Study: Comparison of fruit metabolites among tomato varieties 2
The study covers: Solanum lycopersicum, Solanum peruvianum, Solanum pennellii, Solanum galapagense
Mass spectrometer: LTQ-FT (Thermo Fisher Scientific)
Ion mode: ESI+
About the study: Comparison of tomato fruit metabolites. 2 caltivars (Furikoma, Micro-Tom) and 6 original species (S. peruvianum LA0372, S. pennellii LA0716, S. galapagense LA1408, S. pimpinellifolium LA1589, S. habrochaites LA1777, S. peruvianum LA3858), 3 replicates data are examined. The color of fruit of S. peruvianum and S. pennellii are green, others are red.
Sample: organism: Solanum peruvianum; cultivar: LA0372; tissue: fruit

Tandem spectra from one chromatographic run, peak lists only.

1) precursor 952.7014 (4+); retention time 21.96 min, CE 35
strong (>30%): 924.279 1232.152
medium (5-30%): 915.409 917.419 919.737 920.467 1160.291 1188.660 1194.034 1194.861 1198.849 1226.086 1226.729 1231.330

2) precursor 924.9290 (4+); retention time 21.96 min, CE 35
strong (>30%): 896.020 1194.407
medium (5-30%): 891.626 1156.586 1183.232 1185.214 1188.254 1189.035 1193.665
weak (<5%): 1144.695 1151.501

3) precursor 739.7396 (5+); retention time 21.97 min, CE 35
strong (>30%): 896.025
medium (5-30%): 863.326 867.749 887.255 891.790
weak (<5%): 713.604 889.145

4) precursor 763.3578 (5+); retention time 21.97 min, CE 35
strong (>30%): 920.125 924.266 924.985
medium (5-30%): 733.759 740.166 891.719 896.565 899.390 915.812 917.440 920.982 927.398 1161.048 1194.540

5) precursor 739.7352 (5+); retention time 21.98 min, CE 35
strong (>30%): 896.070
medium (5-30%): 716.948 867.803 889.094 891.741
weak (<5%): 887.207

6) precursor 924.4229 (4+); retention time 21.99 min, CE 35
strong (>30%): 896.000 1194.347
medium (5-30%): 891.406 892.034 1156.685 1188.277
weak (<5%): 887.580 888.818 896.736 1144.449 1188.996

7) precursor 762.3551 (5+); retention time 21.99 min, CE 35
strong (>30%): 920.319 924.551
medium (5-30%): 739.698 891.911 895.609 896.282 915.323 917.325 919.649 923.916 927.247 1160.698 1193.979 1194.735

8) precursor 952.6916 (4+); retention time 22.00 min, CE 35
strong (>30%): 1231.891
medium (5-30%): 912.972 915.416 917.218 919.845 923.813 924.435 1150.732 1160.448 1188.193 1193.955 1198.904 1225.779 1232.705

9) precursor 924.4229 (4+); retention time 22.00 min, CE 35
strong (>30%): 895.852 1194.055
medium (5-30%): 887.186 888.974 891.444 1156.273 1182.438 1188.003 1188.628
weak (<5%): 1144.342 1150.290

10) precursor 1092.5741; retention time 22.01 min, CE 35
strong (>30%): 1032.449
medium (5-30%): 1074.518

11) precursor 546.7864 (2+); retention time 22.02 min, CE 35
strong (>30%): 255.224 405.188 435.390 528.222
medium (5-30%): 273.322 389.435 415.239 483.928 498.499 526.729 529.194 534.613 642.523 767.547

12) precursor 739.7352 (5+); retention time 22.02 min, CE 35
strong (>30%): 896.039
medium (5-30%): 867.781 887.479 889.158 891.708
weak (<5%): 716.993

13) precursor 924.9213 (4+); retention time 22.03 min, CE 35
strong (>30%): 896.062 1193.999 1194.603
medium (5-30%): 867.947 885.037 887.261 888.943 891.641 1144.448 1156.350 1157.205 1182.384 1187.935 1188.588

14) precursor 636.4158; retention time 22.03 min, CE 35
strong (>30%): 576.386
medium (5-30%): 547.302
weak (<5%): 618.382

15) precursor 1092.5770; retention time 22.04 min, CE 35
strong (>30%): 1032.499
medium (5-30%): 1074.460

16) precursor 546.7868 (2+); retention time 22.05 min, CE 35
strong (>30%): 255.344 435.261 528.266 767.464
medium (5-30%): 243.586 273.195 366.904 371.335 466.026 478.205 480.209 529.720 533.730 744.470

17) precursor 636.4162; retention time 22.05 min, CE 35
strong (>30%): 576.362
medium (5-30%): 547.220
weak (<5%): 618.427

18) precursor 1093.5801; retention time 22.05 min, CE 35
strong (>30%): 1033.444
medium (5-30%): 1032.641 1075.548

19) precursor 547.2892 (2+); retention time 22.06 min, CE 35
strong (>30%): 255.248 273.395 435.119
medium (5-30%): 177.008 367.294 498.359 529.267 534.135 571.339 668.441 679.841 682.583 737.540 767.484

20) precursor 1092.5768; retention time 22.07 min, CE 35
strong (>30%): 1032.442
medium (5-30%): 1074.576

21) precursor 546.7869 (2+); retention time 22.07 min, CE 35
strong (>30%): 255.185 404.696 484.053 489.952 498.221 510.479 528.175 529.345 533.722 582.919 643.077 767.249
medium (5-30%): 415.578 642.341

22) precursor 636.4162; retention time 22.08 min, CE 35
strong (>30%): 576.390
medium (5-30%): 547.295
weak (<5%): 618.360

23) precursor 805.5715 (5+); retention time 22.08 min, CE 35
strong (>30%): 974.013 978.371
medium (5-30%): 777.308 779.369 782.772 945.785 949.677 950.354 953.475 969.321 970.036 971.251 1232.760
weak (<5%): 775.869

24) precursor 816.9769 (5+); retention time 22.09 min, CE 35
strong (>30%): 978.734 988.079 992.461
medium (5-30%): 787.161 790.672 794.124 950.186 953.409 954.946 959.866 964.217 983.736 1266.178
weak (<5%): 974.450

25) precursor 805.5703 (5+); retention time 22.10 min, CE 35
strong (>30%): 973.941 978.362
medium (5-30%): 777.235 779.385 782.832 945.326 949.434 950.111 953.522 969.430 977.667 981.194 1266.206
weak (<5%): 775.989

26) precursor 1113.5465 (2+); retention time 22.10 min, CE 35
strong (>30%): 804.663 855.682 885.687 966.607
medium (5-30%): 504.302 666.347 774.977 1032.724 1044.449 1047.339 1047.991 1083.733 1561.584 1723.489

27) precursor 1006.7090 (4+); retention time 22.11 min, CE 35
strong (>30%): 978.229 1304.014
medium (5-30%): 967.073 969.599 971.545 973.919 978.901 1226.436 1232.610 1260.635 1265.925 1266.527 1270.755 1298.293

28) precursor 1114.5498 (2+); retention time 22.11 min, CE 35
strong (>30%): 804.751 885.895
medium (5-30%): 444.347 504.360 606.388 666.283 774.838 855.736 966.810 1032.839 1048.044 1083.946 1561.535 1723.609

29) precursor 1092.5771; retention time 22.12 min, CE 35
strong (>30%): 1032.440
medium (5-30%): 1074.533

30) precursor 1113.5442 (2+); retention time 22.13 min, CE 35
strong (>30%): 885.640
medium (5-30%): 444.320 504.306 666.321 774.377 775.048 804.370 805.013 855.585 966.751 1032.748 1047.958 1560.459 1723.538

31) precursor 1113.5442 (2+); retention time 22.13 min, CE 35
strong (>30%): 774.374 804.370 885.288
medium (5-30%): 504.403 666.348 855.399 966.378 1032.321 1044.461 1047.335 1083.314 1266.531 1560.498 1722.481

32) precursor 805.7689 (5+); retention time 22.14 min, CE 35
strong (>30%): 973.890 978.288
medium (5-30%): 777.110 779.216 782.822 949.977 953.686 969.423 971.253 981.070 1232.233
weak (<5%): 945.801 953.027 966.972

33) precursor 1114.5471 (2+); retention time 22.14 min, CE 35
strong (>30%): 774.833 804.777 885.905 1048.012
medium (5-30%): 444.422 504.353 666.351 855.734 966.764 1032.766 1267.443 1561.605 1608.322 1723.525

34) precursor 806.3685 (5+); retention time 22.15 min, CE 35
strong (>30%): 973.717 978.270 978.883
medium (5-30%): 777.608 779.516 783.026 945.719 949.907 950.580 953.364 969.386 970.082 971.279 974.405

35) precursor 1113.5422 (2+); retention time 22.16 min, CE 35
strong (>30%): 774.508 804.303 885.513 1032.492 1047.522
medium (5-30%): 444.259 504.309 666.283 804.999 855.352 966.505 1266.410 1560.505 1722.510

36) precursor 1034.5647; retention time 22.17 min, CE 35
strong (>30%): 1016.524
medium (5-30%): 416.488 902.618
weak (<5%): 578.511

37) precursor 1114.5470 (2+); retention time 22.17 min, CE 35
strong (>30%): 804.724 885.727 1032.770 1047.726
medium (5-30%): 504.298 657.650 666.334 738.731 774.688 855.934 967.063 1266.463 1560.624 1723.597

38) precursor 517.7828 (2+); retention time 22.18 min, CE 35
strong (>30%): 355.127 415.452 499.259 500.361
medium (5-30%): 322.275 337.081 427.496 443.196 453.135 463.282 469.462 475.357 481.265 536.975

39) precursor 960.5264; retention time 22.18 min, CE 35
strong (>30%): 900.462
medium (5-30%): 942.424
weak (<5%): 871.242

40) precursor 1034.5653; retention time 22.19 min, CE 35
strong (>30%): 1016.520
medium (5-30%): 416.407 578.409 902.523

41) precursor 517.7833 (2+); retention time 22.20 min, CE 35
strong (>30%): 481.250 499.175 500.319
medium (5-30%): 249.060 358.463 377.981 387.388 417.287 432.477 444.481 470.968 473.313 482.424 484.977

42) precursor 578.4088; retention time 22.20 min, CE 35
strong (>30%): 560.407
medium (5-30%): 255.214 561.377

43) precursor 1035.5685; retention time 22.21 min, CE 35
strong (>30%): 1017.494
medium (5-30%): 903.484
weak (<5%): 416.476 417.492

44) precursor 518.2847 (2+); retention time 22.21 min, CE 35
strong (>30%): 177.219 356.368 456.245 490.244 500.387
medium (5-30%): 232.045 342.302 383.144 388.252 428.135 448.188 474.422 499.429 502.429

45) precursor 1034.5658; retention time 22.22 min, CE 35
strong (>30%): 1016.539
medium (5-30%): 416.359 902.503

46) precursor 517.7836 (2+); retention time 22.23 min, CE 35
strong (>30%): 256.970 312.387 323.156 325.524 341.411 354.958 356.433 386.792 427.557 436.865 456.698 481.270 499.240 500.346

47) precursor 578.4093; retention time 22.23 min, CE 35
strong (>30%): 560.424
medium (5-30%): 255.211 561.461

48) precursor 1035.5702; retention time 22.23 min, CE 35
strong (>30%): 1017.502
medium (5-30%): 903.644

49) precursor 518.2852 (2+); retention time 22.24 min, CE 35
strong (>30%): 356.279 379.329 458.409 481.354 500.267
medium (5-30%): 185.255 201.465 338.552 355.436 398.313 455.369 464.135 503.311 509.305

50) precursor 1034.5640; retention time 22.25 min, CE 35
strong (>30%): 1016.503
medium (5-30%): 416.358 902.471
weak (<5%): 398.464 578.419

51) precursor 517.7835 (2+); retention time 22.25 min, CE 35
strong (>30%): 427.443 499.273 503.445
medium (5-30%): 187.064 225.088 316.315 355.331 367.633 409.098 451.694 463.539 482.432 486.412 487.346

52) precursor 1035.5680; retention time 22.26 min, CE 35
strong (>30%): 1017.510
weak (<5%): 903.539

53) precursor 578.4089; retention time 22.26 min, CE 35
strong (>30%): 560.432
medium (5-30%): 255.207
weak (<5%): 561.495

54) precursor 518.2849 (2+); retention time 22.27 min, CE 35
strong (>30%): 324.258 429.367 454.180 482.163 499.372 500.244 501.337
medium (5-30%): 215.426 255.361 278.436 298.430 356.089 484.517 491.326

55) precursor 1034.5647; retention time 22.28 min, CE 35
strong (>30%): 1016.520
medium (5-30%): 416.452
weak (<5%): 578.483 902.586

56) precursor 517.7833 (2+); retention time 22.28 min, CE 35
strong (>30%): 499.241
medium (5-30%): 292.443 310.994 337.016 356.901 359.188 394.201 451.953 458.207 471.512 481.545 486.965 508.395 551.616

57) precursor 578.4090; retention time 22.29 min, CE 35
strong (>30%): 560.455
medium (5-30%): 255.275
weak (<5%): 561.497

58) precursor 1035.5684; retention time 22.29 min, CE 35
strong (>30%): 1017.490
medium (5-30%): 903.451
weak (<5%): 416.388 417.394

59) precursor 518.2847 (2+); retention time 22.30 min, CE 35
strong (>30%): 379.237 458.194 500.062 508.748 532.798
medium (5-30%): 265.242 326.218 366.598 376.620 378.045 410.380 434.400 464.380 584.036

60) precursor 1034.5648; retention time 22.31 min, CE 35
strong (>30%): 1016.469
medium (5-30%): 416.423 578.432 902.462
weak (<5%): 398.474
